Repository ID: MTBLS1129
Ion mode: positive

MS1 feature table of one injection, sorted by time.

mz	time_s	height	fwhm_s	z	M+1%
283.985	22	3.9e3	4	-	-
381.965	22	3.5e3	3	-	-
340.021	22	3.5e3	2	-	-
294.858	22	2.9e3	3	-	-
214.091	22	2.3e4	2	1	13
129.065	22	7.4e3	2	-	-
132.345	23	1.9e4	1	-	-
114.065	23	1.9e4	2	-	-
244.078	23	1.5e4	2	-	-
292.108	23	1.3e4	2	-	-
370.057	23	9.3e3	2	-	-
543.136	23	8.8e3	2	1	17
487.036	23	7.2e3	2	1	19
171.149	23	5.1e3	2	-	-
386.027	23	4.7e3	2	-	-
310.114	23	4.6e3	2	-	-
503.007	23	4.2e3	2	-	-
354.078	23	3.5e3	2	-	-
471.062	23	3.1e3	1	-	-
244.082	23	2.0e4	3	-	-
264.121	23	1.7e4	2	-	-
260.053	23	7.5e3	2	-	-
138.055	23	6.8e3	2	-	-
308.093	23	5.2e3	2	-	-
326.958	23	2.8e3	2	-	-
563.024	23	2.8e3	2	-	-
345.215	23	1.8e4	2	1	19
247.044	23	1.2e4	2	-	-
230.097	23	8.4e3	1	-	-
228.978	23	7.5e3	3	-	-
689.218	23	7.2e3	2	-	-
705.191	23	6.6e3	2	-	-
332.884	23	5.3e3	3	-	-
867.244	23	4.2e3	1	-	-
369.252	23	3.8e3	2	1	25
515.772	23	3.6e3	1	2	59
359.208	23	3.0e3	2	-	-
306.053	23	2.9e3	2	-	-
317.195	23	2.9e3	2	-	-
375.220	23	2.8e3	2	-	-
188.128	24	1.7e4	2	1	19
228.081	24	1.3e4	2	-	-
343.211	24	1.2e4	1	-	-
112.050	24	1.1e4	2	-	-
517.268	24	1.1e4	1	-	-
484.120	24	1.1e4	1	1	16
272.173	24	8.6e3	2	-	-
361.185	24	8.3e3	1	-	-
125.069	24	8.3e3	2	-	-
330.061	24	8.0e3	2	-	-
170.075	24	7.9e3	1	-	-
362.015	24	7.4e3	2	-	-
346.042	24	7.4e3	3	-	-
324.059	24	7.2e3	1	-	-
363.191	24	7.2e3	2	-	-
144.101	24	7.0e3	2	-	-
332.888	24	6.0e3	3	-	-
212.091	24	5.5e3	2	-	-
499.121	24	5.0e3	2	-	-
851.272	24	4.9e3	2	1	34
360.225	24	4.7e3	1	-	-
461.275	24	4.5e3	2	-	-
334.118	24	4.2e3	2	-	-
315.060	24	3.3e3	2	-	-
194.048	24	3.1e3	2	-	-
373.219	24	2.9e3	2	-	-
560.287	24	2.9e3	1	-	-
374.216	24	2.8e3	2	-	-
277.103	24	1.7e4	2	-	-
327.070	24	9.8e3	2	-	-
390.083	24	5.3e3	2	-	-
172.133	24	5.2e3	2	-	-
207.985	24	5.2e3	10	-	-
139.086	24	3.8e3	2	-	-
316.104	24	3.4e3	2	-	-
293.948	24	3.3e3	5	-	-
370.843	24	3.0e3	5	-	-
192.160	24	1.2e4	2	-	-
186.111	24	8.5e3	2	-	-
234.908	24	6.4e3	5	-	-
405.212	24	4.8e3	3	-	-
271.158	24	3.5e3	3	-	-
174.149	24	2.7e3	2	-	-
193.931	25	9.7e3	9	-	-
316.997	25	7.5e3	7	-	-
145.050	25	6.8e3	2	-	-
368.931	25	4.7e3	6	-	-
147.113	25	2.7e3	7	-	-
203.053	25	1.8e4	5	-	-
161.981	25	1.0e4	8	1	15
179.991	25	5.5e3	9	-	-
154.941	25	3.1e3	4	-	-
270.955	25	1.6e4	6	-	-
191.975	25	4.2e3	4	-	-
406.878	26	4.6e3	5	-	-
204.997	26	4.9e3	8	-	-
353.042	26	3.1e3	6	-	-
218.154	27	4.1e3	3	-	-
130.526	27	3.3e3	8	-	-
195.969	27	2.1e4	9	-	-
223.965	27	5.7e3	8	-	-
169.037	28	4.5e3	4	-	-
139.531	28	3.5e3	8	-	-
218.983	28	1.6e4	8	-	-
270.952	28	1.6e4	3	-	-
306.999	28	7.0e3	4	-	-
172.976	29	8.2e3	6	-	-
232.013	29	6.3e3	4	-	-
218.151	29	4.6e3	5	1	15
236.999	29	3.1e3	6	-	-
203.225	30	5.4e3	5	-	-
165.046	30	3.0e3	6	2	18
123.040	30	3.9e3	6	-	-
266.888	30	2.9e3	6	-	-
146.028	31	4.4e3	3	-	-
112.006	31	3.4e3	6	-	-
111.009	31	3.1e3	7	-	-
160.986	31	3.0e3	5	-	-
192.033	31	2.9e3	3	-	-
88.953	31	2.3e4	1	-	-
141.000	31	1.6e4	2	-	-
88.021	31	1.2e4	2	-	-
77.038	31	9.6e3	2	-	-
151.036	31	6.6e3	7	-	-
345.215	31	5.2e3	2	-	-
132.903	31	2.8e3	3	-	-
136.062	32	1.9e4	2	-	-
277.103	32	1.4e4	2	-	-
125.070	32	7.4e3	2	-	-
202.038	32	7.0e3	2	-	-
159.968	32	5.2e3	5	-	-
156.042	32	5.0e3	8	-	-
182.985	32	3.0e3	6	-	-
241.976	32	2.8e3	2	-	-
279.092	32	5.1e3	3	-	-
327.068	32	1.5e4	2	1	10
196.986	32	1.0e4	2	-	-
434.117	32	5.0e3	2	2	29
515.143	32	4.8e3	2	2	47
189.123	32	4.0e3	2	-	-
210.019	32	3.9e3	1	-	-
112.051	33	1.9e4	2	-	-
186.112	33	1.7e4	2	-	-
327.062	33	1.3e4	3	1	10
361.185	33	8.5e3	2	-	-
484.115	33	8.3e3	1	1	17
228.081	33	7.5e3	1	-	-
368.990	33	5.2e3	2	-	-
371.113	33	4.2e3	1	-	-
517.261	33	2.9e3	2	-	-
192.159	33	1.3e4	2	-	-
324.058	33	7.4e3	3	1	14
362.010	33	4.1e3	4	-	-
161.010	33	3.2e3	2	-	-
170.012	33	2.3e4	3	1	3
236.070	33	1.5e4	3	-	-
136.024	33	1.5e4	2	-	-
309.049	33	1.4e4	2	-	-
119.019	33	1.2e4	2	-	-
316.989	33	6.1e3	3	-	-
244.971	33	5.3e3	3	-	-
173.012	33	5.3e3	3	-	-
260.043	33	4.6e3	3	-	-
185.027	33	4.1e3	2	-	-
210.983	33	4.0e3	3	-	-
315.021	33	3.5e3	2	-	-
293.070	33	3.2e3	2	-	-
353.011	33	3.0e3	2	-	-
459.014	33	3.0e3	3	-	-
188.024	34	2.2e4	3	-	-
110.976	34	1.9e4	3	-	-
236.073	34	1.4e4	15	-	-
297.014	34	7.8e3	2	-	-
393.000	34	6.2e3	3	-	-
154.035	34	6.2e3	3	-	-
252.988	34	5.6e3	2	-	-
206.033	34	4.7e3	3	-	-
279.096	34	4.4e3	2	-	-
365.007	34	3.8e3	3	-	-
180.543	34	3.4e3	3	-	-
146.997	34	3.1e3	3	-	-
459.007	34	3.1e3	2	-	-
172.045	34	2.8e3	2	-	-
346.997	34	1.6e4	3	-	-
145.050	34	7.2e3	2	-	-
183.009	34	4.5e3	2	2	18
354.941	34	4.2e3	3	-	-
167.511	34	4.2e3	3	-	-
191.982	34	3.9e3	3	-	-
249.046	34	3.8e3	4	-	-
377.026	34	3.6e3	2	-	-
174.003	34	3.5e3	3	-	-
290.135	34	3.0e3	2	-	-
144.103	34	2.9e3	3	-	-
134.118	34	1.5e4	3	-	-
302.970	34	7.2e3	4	-	-
158.505	34	4.9e3	2	-	-
96.045	35	4.3e3	2	-	-
265.023	35	2.1e4	4	-	-
330.071	35	2.8e3	3	-	-
